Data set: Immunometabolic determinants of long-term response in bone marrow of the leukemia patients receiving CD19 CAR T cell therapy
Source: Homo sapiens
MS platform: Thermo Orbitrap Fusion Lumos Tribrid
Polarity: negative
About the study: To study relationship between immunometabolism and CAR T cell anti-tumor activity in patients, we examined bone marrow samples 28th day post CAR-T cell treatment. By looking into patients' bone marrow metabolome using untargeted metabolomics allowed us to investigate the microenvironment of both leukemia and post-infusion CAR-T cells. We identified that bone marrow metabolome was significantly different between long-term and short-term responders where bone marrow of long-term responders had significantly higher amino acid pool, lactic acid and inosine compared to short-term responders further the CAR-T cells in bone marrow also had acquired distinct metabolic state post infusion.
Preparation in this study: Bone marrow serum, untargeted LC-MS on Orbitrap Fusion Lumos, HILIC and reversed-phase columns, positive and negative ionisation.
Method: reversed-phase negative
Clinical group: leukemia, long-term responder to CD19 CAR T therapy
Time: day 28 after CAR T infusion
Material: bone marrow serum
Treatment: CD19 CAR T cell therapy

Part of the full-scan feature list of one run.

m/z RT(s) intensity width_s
467.3744 712 9.3e5 3
162.9824 712 2.9e5 11
476.3829 712 2.8e5 7
545.0439 712 2.7e5 9
517.3881 713 1.1e6 5
465.3588 713 4.3e5 3
509.0437 713 3.9e5 11
583.0209 713 3.2e5 6
693.0362 714 3.3e5 13
173.0031 715 3.9e5 59
449.0433 715 3.7e5 26
224.9963 715 3.3e5 26
518.9898 715 3.2e5 18
132.8678 715 3.2e5 19
134.8946 715 1.1e6 4
331.0006 715 8.8e5 111
356.9792 715 4.6e5 67
270.9814 715 4.4e5 57
603.0096 715 4.4e5 23
212.9976 715 4.1e5 38
625.0506 715 3.9e5 7
587.0361 715 3.7e5 22
641.0455 715 3.6e5 12
142.9290 715 3.6e5 30
623.0168 715 3.6e5 8
521.0435 715 3.5e5 8
651.0273 715 3.5e5 11
581.0446 715 3.3e5 17
423.0268 715 3.1e5 31
572.9991 715 3.1e5 11
416.9810 715 3.0e5 9
462.9842 715 3.0e5 6
537.0383 715 2.9e5 14
547.4368 716 6.3e5 15
639.0289 716 4.2e5 25
671.0348 716 4.0e5 6
441.0364 716 4.0e5 10
599.0154 716 3.8e5 9
645.0199 716 3.7e5 16
128.9285 716 3.4e5 35
679.0212 716 3.3e5 16
424.0114 716 3.3e5 7
102.9320 716 3.2e5 8
525.0373 716 3.2e5 15
253.0103 716 3.0e5 29
591.0487 716 3.0e5 6
395.0331 716 2.8e5 8
376.9856 716 1.0e6 99
533.0425 716 8.0e5 67
591.3908 716 6.2e5 3
311.0135 716 4.1e5 58
164.9969 716 3.5e5 58
711.0278 716 3.0e5 5
635.0165 716 3.0e5 5
565.0316 716 2.8e5 13
625.0130 716 2.8e5 8
463.0398 717 4.2e5 16
493.0497 717 3.7e5 6
443.0335 717 3.6e5 31
593.0249 717 3.5e5 2
589.0129 717 3.1e5 16
683.0338 717 3.1e5 8
477.3949 718 4.0e5 29
523.4363 718 5.0e5 16
397.3688 719 1.1e6 4
503.4106 719 8.4e5 12
210.9996 719 5.2e5 63
547.0587 719 3.6e5 14
157.0507 719 3.2e5 8
571.0412 719 3.1e5 5
506.9901 720 3.0e5 21
246.9815 722 5.0e5 60
159.0663 722 2.8e5 5
174.9988 722 2.7e5 6
455.0336 722 2.6e5 7
221.0040 723 3.3e5 48
228.9940 723 3.1e5 6
671.0354 723 2.8e5 2
595.0020 723 2.8e5 7
593.0249 723 2.3e5 3
649.0319 724 3.0e5 5
463.0399 724 2.8e5 12
529.4263 724 4.9e5 5
359.1170 725 7.9e5 8
132.9907 725 2.6e5 13
637.0120 726 2.4e5 6
493.0495 727 2.4e5 10
493.3900 727 9.3e5 3
435.9580 727 9.0e5 8
555.4418 727 5.3e5 13
850.5598 727 3.3e5 5
286.9762 727 3.1e5 13
424.0113 727 2.9e5 8
575.0538 727 2.3e5 4
453.3954 730 3.5e5 3
675.0469 730 2.6e5 7
322.9771 731 2.6e5 8
196.9844 733 3.0e5 6
428.9808 733 2.3e5 5
304.9850 733 5.8e5 126
116.9957 733 4.0e5 53
191.0136 733 3.8e5 31
258.9814 733 3.4e5 39
531.0467 733 3.3e5 16
488.0237 733 3.1e5 5
380.9799 733 2.6e5 4
102.9320 733 2.4e5 9
549.4527 734 7.3e5 27
529.4263 734 4.8e5 7
525.0373 734 3.3e5 7
523.4366 734 3.2e5 10
320.9791 734 3.2e5 22
277.0099 734 2.8e5 5
553.0318 734 2.7e5 14
174.9988 734 2.5e5 3
130.9290 734 2.4e5 7
562.9957 734 2.8e5 8
571.0412 734 2.7e5 14
462.9843 736 2.7e5 4
134.8946 736 2.7e5 8
504.4142 736 2.4e5 5
669.0176 736 2.3e5 5
495.4055 736 5.3e5 3
452.9810 736 2.8e5 9
641.0455 737 2.9e5 6
142.9290 737 2.8e5 17
573.0381 737 2.7e5 9
277.1443 738 1.1e6 8
551.4679 738 5.0e5 11
547.0586 738 2.9e5 17
411.3848 739 1.5e6 4
342.9826 739 8.2e5 36
310.8386 740 3.4e5 11
312.8364 740 3.2e5 10
185.0031 740 2.6e5 15
625.0503 741 2.3e5 4
575.0353 742 2.7e5 13
637.0335 742 2.7e5 5
631.0039 742 2.4e5 6
157.0506 742 2.7e5 4
591.3908 743 6.1e5 7
578.4872 743 3.7e5 7
509.0437 743 3.5e5 21
665.0415 743 3.4e5 4
423.0269 743 2.8e5 4
831.5954 745 3.0e5 4
597.5034 746 3.2e5 6
464.9806 746 2.6e5 7
286.9761 746 7.6e5 9
461.0434 746 3.0e5 11
443.0335 747 3.1e5 4
573.0382 747 2.6e5 4
655.0238 748 3.2e5 10
191.0136 748 3.1e5 4
498.9837 748 2.7e5 4
310.9773 748 5.6e5 8
593.0253 748 4.0e5 5
508.3549 748 3.3e5 6
334.9771 748 3.2e5 10
571.0413 749 4.2e5 11
134.8946 749 3.0e5 6
411.3847 750 5.9e5 3
599.0156 750 4.0e5 4
587.0364 750 3.6e5 7
561.3797 751 8.9e5 10
578.4872 751 3.1e5 4
308.9790 752 2.7e5 4
231.0056 753 4.5e5 65
409.0298 753 3.2e5 4
408.9925 754 1.4e6 76
290.9877 754 6.5e5 78
737.0277 754 4.5e5 6
509.0437 754 4.1e5 11
465.4316 754 3.7e5 2
627.0078 754 3.5e5 4
176.9980 755 1.1e6 78
579.4397 755 1.0e6 4
581.5260 755 4.9e5 7
391.1795 755 4.8e5 5
128.9968 755 4.1e5 60
372.9742 755 3.8e5 26
441.0363 755 3.6e5 7
384.9926 755 1.3e6 77
391.0201 755 4.2e5 30
574.9964 755 3.7e5 7
224.9965 755 3.1e5 25
350.9889 756 8.6e5 111
142.9926 756 4.4e5 68
430.9959 757 1.1e6 51
360.9915 757 7.7e5 77
388.9861 757 6.6e5 39
425.2009 758 8.7e5 7
330.9822 758 4.9e5 55
593.0254 758 4.0e5 4
392.9981 758 1.0e6 67
366.9828 758 5.7e5 35
340.2033 758 4.6e5 15
531.0466 758 4.6e5 20
320.9789 758 4.3e5 19
525.0375 758 3.6e5 17
599.0354 759 7.2e5 30
485.0245 759 1.5e6 33
413.0050 759 1.3e6 77
497.0057 759 1.2e6 35
428.9992 759 1.1e6 54
475.0214 759 1.0e6 78
425.0052 759 9.5e5 54
491.0155 759 8.7e5 56
338.9885 759 8.6e5 141
501.0182 759 7.1e5 36
238.9947 759 6.2e5 78
162.9988 759 5.1e5 50
394.9771 759 5.0e5 26
242.9874 759 4.6e5 77
206.9884 759 4.3e5 63
731.0353 759 4.2e5 4
476.9804 759 4.2e5 8
421.0294 759 3.4e5 62
434.9902 760 1.3e6 30
226.9947 760 1.2e6 77
464.9992 760 1.2e6 35
415.0021 760 1.2e6 54
525.0186 760 1.1e6 46
372.9912 760 1.1e6 54
477.0177 760 1.1e6 47
479.0150 760 1.1e6 38
573.0197 760 1.1e6 30
517.0309 760 1.1e6 35
583.0398 760 1.1e6 30
577.0322 760 1.0e6 28
395.0136 760 9.6e5 137
469.0114 760 9.4e5 38
511.0213 760 9.1e5 30
326.9887 760 9.0e5 78
343.0003 760 8.4e5 79
400.9866 760 8.1e5 34
362.9886 760 7.6e5 34
204.9893 760 7.3e5 38
414.9838 760 6.4e5 34
146.9875 760 6.2e5 79
404.9807 760 6.2e5 53
462.9843 760 5.6e5 30
508.3545 760 4.7e5 10
433.0298 760 3.7e5 62
380.9794 760 3.3e5 5
458.9897 761 1.5e6 30
463.0023 761 1.3e6 35
461.0058 761 1.3e6 78
517.0116 761 1.2e6 31
509.0061 761 1.1e6 32
561.0373 761 1.1e6 38
545.0055 761 1.1e6 28
394.9951 761 1.1e6 39
437.0049 761 1.0e6 51
382.9953 761 1.0e6 107
402.9840 761 9.4e5 28
398.9893 761 9.2e5 37
427.0026 761 9.1e5 112
352.9860 761 8.4e5 78
364.9853 761 7.0e5 36
609.0392 761 6.7e5 32
390.9826 761 5.8e5 28
591.0288 761 5.8e5 28
597.0559 761 4.8e5 10
257.0046 761 4.6e5 77
294.9825 761 4.6e5 78
464.9807 761 4.4e5 13
532.9872 761 4.4e5 7
503.0338 761 4.3e5 18
428.9807 761 3.8e5 21
493.0120 761 1.5e6 33
629.0248 761 1.5e6 22
551.0334 761 1.4e6 46
380.9975 761 1.3e6 36
543.0094 761 1.3e6 30
534.2508 761 1.3e6 7
452.9989 761 1.2e6 35
485.0051 761 1.2e6 42
435.0081 761 1.2e6 132
436.9868 761 1.2e6 36
478.9964 761 1.2e6 31
545.0254 761 1.2e6 32
611.0344 761 1.1e6 28
476.9997 761 1.0e6 35
557.0252 761 1.0e6 34
502.9959 761 9.8e5 32
396.9922 761 9.4e5 55
276.9914 761 9.3e5 78
509.0242 761 9.2e5 52
560.9995 761 9.1e5 29
446.9902 761 9.1e5 35
454.9959 761 9.1e5 31
559.0214 761 9.1e5 36
487.0022 761 8.9e5 35
519.0088 761 8.7e5 28
404.9986 761 8.4e5 54
643.0406 761 8.2e5 26
494.9905 761 7.5e5 24
687.0322 761 7.4e5 8
549.0379 761 7.1e5 36
675.0459 761 6.9e5 28
450.9839 761 6.2e5 30
370.9779 761 6.0e5 18
621.0388 761 5.7e5 19
553.0319 761 4.9e5 16
299.0134 761 3.9e5 7
208.9843 761 3.9e5 63
723.0485 761 3.6e5 8
416.9994 762 1.5e6 72
535.0217 762 1.4e6 30
511.0027 762 1.4e6 32
447.0086 762 1.2e6 48
633.0363 762 1.2e6 22
445.0115 762 1.2e6 38
512.9991 762 1.1e6 33
432.9929 762 1.1e6 36
457.0115 762 1.1e6 30
627.0296 762 1.1e6 13
575.0157 762 1.0e6 30
549.0182 762 9.8e5 30
607.0227 762 9.3e5 25
348.9915 762 9.2e5 78
526.9968 762 9.0e5 29
426.9835 762 8.9e5 30
444.9935 762 8.7e5 36
410.9898 762 8.4e5 35
591.0101 762 8.2e5 25
340.9847 762 7.7e5 73
496.9873 762 7.6e5 27
589.0321 762 7.1e5 34
422.9898 762 6.9e5 32
647.0511 762 6.5e5 22
378.9827 762 5.5e5 34
245.0031 762 4.5e5 71
581.0447 762 4.4e5 37
653.0068 762 4.3e5 6
588.9934 762 4.2e5 3
579.4396 762 4.1e5 5
258.9815 762 3.6e5 10
625.0129 762 1.0e6 10
470.9895 762 8.8e5 29
268.9852 762 7.2e5 78
134.8946 762 6.0e5 10
228.9902 762 5.7e5 80
498.9836 762 5.5e5 26
727.0236 762 5.4e5 13
454.9774 762 5.3e5 25
328.9855 762 5.2e5 89
608.9998 762 5.1e5 7
574.9962 762 4.8e5 6
637.0345 762 4.5e5 4
416.9808 763 4.8e5 32
641.0252 763 3.8e5 6
707.0502 764 4.2e5 16
527.0150 764 1.3e6 34
665.0419 764 9.6e5 20
577.4834 764 9.5e5 46
693.0366 764 9.0e5 20
615.0459 764 8.8e5 25
316.9855 764 7.6e5 55
593.0444 764 6.8e5 37
579.4991 764 6.0e5 29
316.9480 764 3.6e5 4
601.0304 765 1.3e6 28
218.9885 765 7.5e5 78
725.0408 765 6.1e5 16
224.9969 765 3.8e5 5
525.0372 765 4.2e5 4
343.0199 765 3.7e5 7
359.0141 767 3.6e5 3
524.9996 768 8.2e5 31
188.9979 768 5.0e5 78
567.0281 768 1.1e6 29
571.0028 768 1.1e6 23
442.9961 768 1.0e6 32
609.0190 768 8.2e5 9
581.0254 768 6.4e5 29
699.0299 768 6.2e5 16
212.9977 768 4.0e5 7
578.9895 768 3.9e5 5
495.0085 769 1.2e6 40
689.0254 769 8.4e5 23
309.1742 769 6.9e5 6
769.0350 770 4.9e5 6
579.4402 770 4.8e5 4
553.0319 770 4.5e5 4
661.0307 770 1.2e6 22
456.9933 770 1.2e6 31
561.0187 770 7.8e5 30
643.0036 770 7.7e5 16
697.0454 770 5.5e5 19
641.0262 770 3.9e5 7
585.0191 771 1.4e6 26
679.0216 771 1.3e6 13
518.9899 771 1.2e6 23
529.0120 771 1.2e6 30
645.0204 771 1.1e6 9
617.0257 771 1.1e6 20
311.1689 771 1.1e6 18
507.0087 771 9.9e5 33
